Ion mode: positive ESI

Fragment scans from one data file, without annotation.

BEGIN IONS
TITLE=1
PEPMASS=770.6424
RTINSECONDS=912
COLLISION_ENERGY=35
752.2895 999
688.2913 653
481.7170 590
754.8946 528
707.0504 482
755.1451 453
672.0363 437
706.7164 395
671.7021 362
753.2922 351
482.2188 318
701.0470 315
707.3846 313
754.6444 306
645.8524 302
750.3923 301
701.3760 296
678.0398 294
710.3692 282
677.7055 273
755.3952 272
672.3699 270
END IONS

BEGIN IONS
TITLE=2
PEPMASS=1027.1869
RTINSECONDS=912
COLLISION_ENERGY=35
898.4298 999
985.4614 985
1006.1933 958
962.4268 815
1006.5259 793
960.0164 724
959.5157 701
1007.5508 583
1005.8602 546
895.4666 527
1007.0512 517
895.9678 480
1000.1887 480
986.4624 446
899.4325 434
1006.8620 428
1000.5224 418
989.5188 381
960.5174 380
989.1837 376
963.4268 350
967.8498 338
END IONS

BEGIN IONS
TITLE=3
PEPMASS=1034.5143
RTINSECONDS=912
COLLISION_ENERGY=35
1013.5159 999
1013.8487 805
1013.1830 615
1014.1820 432
996.5066 272
975.1736 266
1007.5118 258
1007.8444 250
996.8401 245
975.5073 201
974.8399 174
996.1726 165
1008.1769 164
997.1735 146
1014.5155 131
1007.1777 129
975.8413 97
969.1694 87
990.5025 82
969.5029 73
1008.5100 72
990.8352 70
END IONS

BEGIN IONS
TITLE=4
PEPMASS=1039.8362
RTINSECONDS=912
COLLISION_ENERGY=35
1001.8291 999
1018.8372 899
1002.1624 872
1019.1710 714
1002.4964 651
1001.4956 645
1012.8340 624
1018.5028 598
980.4955 543
1013.1675 526
995.8255 475
996.1589 419
1002.8296 402
974.4923 400
1019.5049 389
1012.5003 381
980.8294 378
980.1616 356
974.8258 303
995.4923 302
996.4927 301
1013.5018 291
END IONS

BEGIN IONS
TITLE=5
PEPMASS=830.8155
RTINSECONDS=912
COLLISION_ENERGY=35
781.8263 999
782.3275 699
782.8286 173
772.8211 110
688.7944 107
773.3220 89
689.2947 77
737.7832 71
760.8149 57
781.3197 51
738.2842 41
END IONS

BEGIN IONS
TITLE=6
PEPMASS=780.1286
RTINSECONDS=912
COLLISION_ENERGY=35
751.6232 999
751.8734 861
751.3727 662
764.3791 645
752.1238 629
747.1209 607
759.8770 584
747.3710 579
764.6300 569
760.1280 474
752.3737 470
764.1278 451
746.8704 399
759.6263 391
747.6214 373
764.8806 321
760.3783 315
755.3743 310
747.8710 281
742.6175 246
755.6247 242
768.3737 240
END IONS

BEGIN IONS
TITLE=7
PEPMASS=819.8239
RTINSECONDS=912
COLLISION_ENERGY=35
770.8364 999
771.3365 733
771.8371 183
761.8307 61
762.3320 51
726.7924 47
677.8036 43
643.2929 42
END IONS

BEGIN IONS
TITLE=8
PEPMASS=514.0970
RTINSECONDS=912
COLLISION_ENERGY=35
437.1809 999
434.8414 461
505.2581 452
505.4251 390
505.0919 340
500.2699 327
435.0423 301
339.1315 267
290.1456 264
500.4701 249
187.0713 226
353.1815 222
368.1438 206
505.5920 204
348.1363 203
438.4432 187
474.4608 175
438.1835 174
377.1491 174
359.1385 161
500.0683 159
474.6622 144
END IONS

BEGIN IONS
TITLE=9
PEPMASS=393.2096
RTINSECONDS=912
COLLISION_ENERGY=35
393.2091 999
324.8924 173
320.8297 156
302.8189 66
375.1781 66
322.2518 65
324.9158 62
375.1425 61
352.1929 51
346.9408 45
349.1835 37
332.9477 34
382.9552 34
281.1708 34
335.1458 33
149.0222 25
364.9081 24
365.8632 23
342.9024 20
347.9674 19
321.8310 18
364.8357 18
END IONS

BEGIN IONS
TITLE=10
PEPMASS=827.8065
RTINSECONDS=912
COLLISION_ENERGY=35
778.8184 999
779.3188 659
769.8131 208
779.8197 164
770.3142 154
685.7858 103
686.2874 79
770.8149 47
END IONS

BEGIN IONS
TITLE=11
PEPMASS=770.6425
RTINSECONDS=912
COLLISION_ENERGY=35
755.1436 999
755.3941 814
755.6443 444
750.8912 369
750.6412 354
752.2873 336
754.8931 257
707.3830 252
672.3683 225
707.0483 216
753.2904 214
751.1418 209
701.3786 196
678.3720 185
481.7156 183
707.7170 177
672.0345 171
755.8951 164
482.2177 147
701.0455 147
750.3907 134
678.0375 115
END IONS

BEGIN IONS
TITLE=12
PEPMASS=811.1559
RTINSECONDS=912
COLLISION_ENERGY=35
797.8980 999
798.1478 911
797.6481 592
798.3980 487
790.3959 474
790.6461 400
790.1454 291
790.8967 248
798.6483 218
793.3956 215
793.6463 210
793.1452 126
770.8928 120
793.8962 117
771.1434 106
791.1477 103
770.6417 93
781.8986 78
771.3939 67
794.1472 66
781.6469 57
782.1488 54
END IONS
